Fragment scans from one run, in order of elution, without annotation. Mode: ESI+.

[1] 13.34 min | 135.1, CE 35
ProductMz intensity
    117.0       119
    107.0        38
     88.9       999

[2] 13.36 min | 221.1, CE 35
ProductMz intensity
    205.1       999
    177.0       424

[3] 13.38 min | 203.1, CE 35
ProductMz intensity
    157.1       999

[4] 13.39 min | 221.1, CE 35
ProductMz intensity
    205.1       999
    177.1       420

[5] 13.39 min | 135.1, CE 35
ProductMz intensity
    117.0       138
    107.0        62
     89.0       999

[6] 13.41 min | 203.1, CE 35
ProductMz intensity
    185.1        32
    157.1       999

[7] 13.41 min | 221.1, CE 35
ProductMz intensity
    205.1       999
    177.1       456

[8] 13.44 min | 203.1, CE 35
ProductMz intensity
    185.2        31
    157.1       999

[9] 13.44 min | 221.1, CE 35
ProductMz intensity
    205.1       999
    177.1       436

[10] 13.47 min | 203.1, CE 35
ProductMz intensity
    185.1        34
    157.1       999

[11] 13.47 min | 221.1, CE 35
ProductMz intensity
    205.1       999
    177.1       417

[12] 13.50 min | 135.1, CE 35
ProductMz intensity
    117.0       133
    107.0        41
     88.9       999

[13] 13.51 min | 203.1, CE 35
ProductMz intensity
    185.2        39
    157.1       999

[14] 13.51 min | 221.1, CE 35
ProductMz intensity
    207.1        31
    205.1       999
    177.1       392

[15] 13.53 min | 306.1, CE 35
ProductMz intensity
    164.1        42
    145.1        79
    144.1       999

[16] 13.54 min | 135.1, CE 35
ProductMz intensity
    117.0       124
    107.0        42
     89.0       999

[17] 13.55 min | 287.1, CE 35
ProductMz intensity
    287.4        63
    278.5        88
    277.7       124
    272.5        83
    271.2       102
    270.1       139
    269.1       999
    259.0       237
    257.3       115
    256.6        50
    255.5       115
    246.2        89
    245.3       114
    244.5        49
    243.0       153
    242.2        98
    241.1       420
    227.2        80
    223.2        51
    217.2        55
    212.5        56
    203.2        54
    201.1       139
    197.2        51
    184.9       127
    171.1        80
    165.1       277
    143.1        70

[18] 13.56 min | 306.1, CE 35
ProductMz intensity
    164.1        49
    145.0        68
    144.0       999

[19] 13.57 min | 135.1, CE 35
ProductMz intensity
    117.0       117
    107.0        42
     89.0       999

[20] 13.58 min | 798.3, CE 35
ProductMz intensity
    780.2       962
    778.3       248
    737.6       416
    736.2       143
    735.4       652
    706.0       382
    668.6       558
    666.8       999
    628.1       304
    577.9       350
    531.2       298
    488.1       291
    417.2       123

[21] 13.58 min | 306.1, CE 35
ProductMz intensity
    289.2        70
    164.1       908
    145.1       896
    144.1       999
    122.1        43

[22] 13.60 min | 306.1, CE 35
ProductMz intensity
    164.1        69
    145.1        70
    144.1       999

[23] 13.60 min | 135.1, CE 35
ProductMz intensity
    116.9       123
    114.4        31
    107.0        46
     88.9       999

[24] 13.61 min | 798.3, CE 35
ProductMz intensity
    780.6       511
    780.0       711
    778.1       195
    752.3       138
    745.9       587
    724.1       999
    713.0       133
    700.2       102
    682.6       555
    668.4       198
    636.3       190
    619.5       203
    537.4       360
    536.6        86
    533.1       278
    485.7       129
    468.3       389
    379.5       271
    262.6       382

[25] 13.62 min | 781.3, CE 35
ProductMz intensity
    763.4       413
    749.8       259
    735.3       440
    689.1       128
    682.5        78
    639.1       342
    622.7       401
    606.8       999
    580.0       377
    575.1       204
    559.0        66
    488.3        78
    461.3       129
    356.1       170

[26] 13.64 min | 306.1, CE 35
ProductMz intensity
    164.1        67
    145.1        55
    144.0       999

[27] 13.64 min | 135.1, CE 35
ProductMz intensity
    123.3        33
    119.0        32
    116.9       127
    107.1        46
     88.9       999

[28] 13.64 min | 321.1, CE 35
ProductMz intensity
    303.1       999
    302.5       123
    285.0        74
    275.3       325
    274.6        52
    236.2        79
    218.0       674
    205.2       179
    200.1       287
    172.0       317
    171.0        41
    120.1        41

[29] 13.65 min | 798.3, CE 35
ProductMz intensity
    787.1       999
    779.5       303
    766.5       534
    690.1       441
    670.5       248
    664.5       169
    656.7       373
    651.2       404
    649.2       290
    606.3       772
    551.5       466
    546.8       458
    542.4       153
    440.3       114
    422.4        76
    385.0       570
    335.1       348

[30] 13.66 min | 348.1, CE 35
ProductMz intensity
    330.9        83
    330.2       113
    329.5        50
    312.0        35
    304.1        41
    302.2        32
    235.0        31
    186.0       135
    180.1       101
    169.0       999
    151.0       232
    123.0       180

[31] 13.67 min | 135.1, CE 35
ProductMz intensity
    123.4        43
    119.1        30
    116.9       164
    115.8        50
    114.5        51
    113.3        30
    107.1        51
     90.1        31
     89.0       999
     88.1       310
     87.3        42

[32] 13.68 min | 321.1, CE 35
ProductMz intensity
    303.1       999
    285.1        66
    276.2        34
    275.0       301
    257.1        33
    236.1        76
    218.1       661
    217.1        39
    205.1       165
    200.0       272
    172.2       330
    171.2        57
    144.1        32
    120.1        48

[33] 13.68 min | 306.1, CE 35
ProductMz intensity
    288.1        61
    144.0       999

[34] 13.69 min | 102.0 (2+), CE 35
ProductMz intensity
     90.7       432
     86.0        35
     84.9       278
     81.8       625
     75.1       999
     59.9       898
     57.0        42

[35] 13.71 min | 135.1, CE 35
ProductMz intensity
    117.0       148
    116.0        33
    114.4        43
    107.0        69
     90.0        38
     89.0       999
     88.1       334
     87.1        32

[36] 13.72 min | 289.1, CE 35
ProductMz intensity
    281.2        44
    280.3       159
    274.3        43
    273.4        45
    272.4        76
    271.3       999
    270.3       708
    265.9        35
    261.3        94
    260.5        89
    248.0        54
    246.7        84
    245.2        44
    244.2        44
    243.1       101
    231.1        70
    229.1        40
    225.1        38
    220.9        60
    203.2       133
    201.2        40
    185.1        54
    171.2       147
    167.1       396
    157.2       185
    145.1        30
    127.2        57

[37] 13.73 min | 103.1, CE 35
ProductMz intensity
     90.8       379
     86.1        33
     84.9       206
     81.9       560
     75.0       999
     59.9       675

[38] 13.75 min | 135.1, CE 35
ProductMz intensity
    117.0       120
    107.0        46
     89.0       999
     88.1        30

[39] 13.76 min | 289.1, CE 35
ProductMz intensity
    280.2       117
    275.4        40
    274.3        38
    273.2        38
    272.3        50
    271.3       986
    270.3       847
    266.3        39
    265.6        37
    261.3        57
    260.5        41
    253.2        43
    248.1        45
    247.1        54
    246.3        48
    245.2        67
    244.2        39
    243.0       130
    231.1        66
    229.2        45
    203.2       103
    191.1        49
    185.2       104
    171.2       174
    167.0       277
    157.0       999
    156.2        47
    127.0        54

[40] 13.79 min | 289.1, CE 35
ProductMz intensity
    271.2       339
    270.2       231
    245.3        32
    203.2        38
    185.1        62
    171.2        45
    167.1        50
    157.1       999
    156.0        33

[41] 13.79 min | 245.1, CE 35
ProductMz intensity
    245.2        35
    236.2        60
    233.0        50
    229.7        45
    228.3       161
    227.2       999
    226.2       115
    223.2       117
    222.4        59
    221.6        78
    217.2       262
    216.1        67
    215.1        95
    214.3       262
    209.1        78
    205.2        69
    203.1        43
    202.2        47
    199.1       175
    193.8        71
    193.1        59
    185.1       160
    184.2        43
    178.0        38
    172.9        47
    147.0        49
    131.1        37
    126.9        49

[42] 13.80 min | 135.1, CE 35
ProductMz intensity
    117.0       121
    107.1        41
     89.0       999

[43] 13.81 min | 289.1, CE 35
ProductMz intensity
    272.1        39
    271.2       151
    270.3       227
    243.3        44
    242.4        37
    231.3        32
    171.2        58
    157.0       999
    156.1       580

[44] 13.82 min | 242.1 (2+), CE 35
ProductMz intensity
    221.2        51
    212.1       999
    203.1        63
    191.2       330
    182.1        36

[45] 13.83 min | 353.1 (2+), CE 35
ProductMz intensity
    242.3       999

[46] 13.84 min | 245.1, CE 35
ProductMz intensity
    236.7        31
    236.1        44
    231.2        42
    228.1       123
    227.1       446
    226.2       210
    224.3        43
    223.4       107
    217.2        73
    216.2       155
    214.8       127
    213.9       999
    208.9        30
    205.2        67
    204.0        52
    202.4        38
    200.2        52
    199.2       110
    198.0        80
    193.0       395
    187.2        32
    185.1       113
    184.2        44
    175.1        31
    172.1        38
    161.3        43
    129.1        46
    128.1        53

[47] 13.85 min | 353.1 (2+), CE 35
ProductMz intensity
    242.3       999

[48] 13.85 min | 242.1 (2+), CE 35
ProductMz intensity
    221.0        76
    212.1       999
    203.1        61
    191.1       352
    182.0        38

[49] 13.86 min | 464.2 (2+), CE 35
ProductMz intensity
    353.1       999
    242.2        88

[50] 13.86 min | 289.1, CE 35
ProductMz intensity
    271.3        91
    270.3        62
    167.2        43
    157.0       999

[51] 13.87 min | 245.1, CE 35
ProductMz intensity
    234.7        57
    228.9        79
    228.3       286
    227.1       462
    226.1       206
    224.7        97
    223.3       260
    222.2        60
    217.2        80
    216.1       189
    215.5       106
    214.8        97
    213.9       999
    212.7       205
    205.6        87
    203.1        72
    201.1        61
    200.3        75
    199.2        99
    193.1       519
    191.4        92
    186.2        51
    185.1        89
    183.2        76
    178.0        49
    173.0        73
    147.0        72
    120.3        51

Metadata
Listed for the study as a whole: Medicago truncatula, blank sample
MS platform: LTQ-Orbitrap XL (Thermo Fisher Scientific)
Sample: cultivar: Jemalong A17; treatment: 15N-labeled; tissue: shoot; organism: Medicago truncatula
Project: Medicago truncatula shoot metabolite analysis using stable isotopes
